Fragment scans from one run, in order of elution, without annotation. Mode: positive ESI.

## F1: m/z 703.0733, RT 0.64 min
Top (> 60 %): 363.0312 | Mid (5–25 %): 703.0729

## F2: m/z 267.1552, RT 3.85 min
Top (> 60 %): 267.1559 | High (25–60 %): 196.0941 | Mid (5–25 %): 195.0906 | Low (≤ 5 %): 249.1584

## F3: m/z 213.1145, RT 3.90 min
Top (> 60 %): 94.0646, 95.0679, 119.0597, 120.0632, 196.0941

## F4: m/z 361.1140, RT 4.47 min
Top (> 60 %): 361.1102 | Mid (5–25 %): 72.0804, 146.1171 | Low (≤ 5 %): 70.0650, 86.0956, 99.0435, 292.0259, 329.1510, 334.1810

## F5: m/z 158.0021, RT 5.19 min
Top (> 60 %): 125.0018 | High (25–60 %): 106.9913 | Mid (5–25 %): 78.9966, 97.0071, 148.0177

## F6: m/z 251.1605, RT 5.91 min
Top (> 60 %): 251.1599 | Mid (5–25 %): 93.0694, 133.1005, 233.1513 | Low (≤ 5 %): 59.0491, 95.0849, 107.0849, 121.1004, 123.0797, 151.1110

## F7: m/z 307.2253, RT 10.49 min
Top (> 60 %): 71.0851, 99.0799, 177.1264, 275.1992, 307.2272 | High (25–60 %): 133.1005, 141.0902, 151.1109, 159.1158, 257.1885

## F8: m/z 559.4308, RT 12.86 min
Top (> 60 %): 559.4299 | High (25–60 %): 305.2071

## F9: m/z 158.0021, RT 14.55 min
Top (> 60 %): 125.0019 | High (25–60 %): 106.9914 | Mid (5–25 %): 78.9966, 97.0071, 112.1115, 148.0177 | Low (≤ 5 %): 86.0959, 130.0074

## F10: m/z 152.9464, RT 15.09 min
Top (> 60 %): 130.0161 | High (25–60 %): 102.0214, 111.9678, 129.9783, 148.0263 | Mid (5–25 %): 70.9415, 88.9518, 107.0003, 112.0055, 120.0318

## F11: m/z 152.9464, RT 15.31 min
Top (> 60 %): 130.0160 | High (25–60 %): 102.0214, 111.9677, 148.0264 | Mid (5–25 %): 70.9415, 88.9519, 107.0003, 112.0056, 120.0318, 129.9783

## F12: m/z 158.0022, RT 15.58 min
Top (> 60 %): 125.0019 | High (25–60 %): 106.9914 | Mid (5–25 %): 55.9344, 78.9966, 97.0071, 111.9678, 128.9501, 135.9448, 146.9606, 153.9551

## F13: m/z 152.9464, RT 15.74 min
Top (> 60 %): 130.0160 | High (25–60 %): 102.0214, 111.9677, 148.0263 | Mid (5–25 %): 70.9414, 88.9898, 107.0002, 112.0055, 120.0318, 129.9783

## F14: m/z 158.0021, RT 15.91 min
Top (> 60 %): 125.0019 | High (25–60 %): 106.9914 | Mid (5–25 %): 55.9344, 78.9966, 97.0071, 128.9500, 146.9606 | Low (≤ 5 %): 111.9677, 135.9447, 153.9550

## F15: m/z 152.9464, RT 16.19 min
Top (> 60 %): 130.0161 | High (25–60 %): 102.0214, 111.9677, 148.0264 | Mid (5–25 %): 70.9415, 88.9897, 107.0003, 112.0056, 120.0318, 129.9784

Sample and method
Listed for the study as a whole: environmental samples, Synechococcus
Instrument: Q Exactive Plus
Preparation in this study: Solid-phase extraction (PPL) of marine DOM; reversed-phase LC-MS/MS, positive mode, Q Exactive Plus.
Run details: material: algal extract; method: positive mode MS2, Q Exactive Plus
Dataset: DOM Inter-Laboratory-LCMS-2021-Lab030
Repository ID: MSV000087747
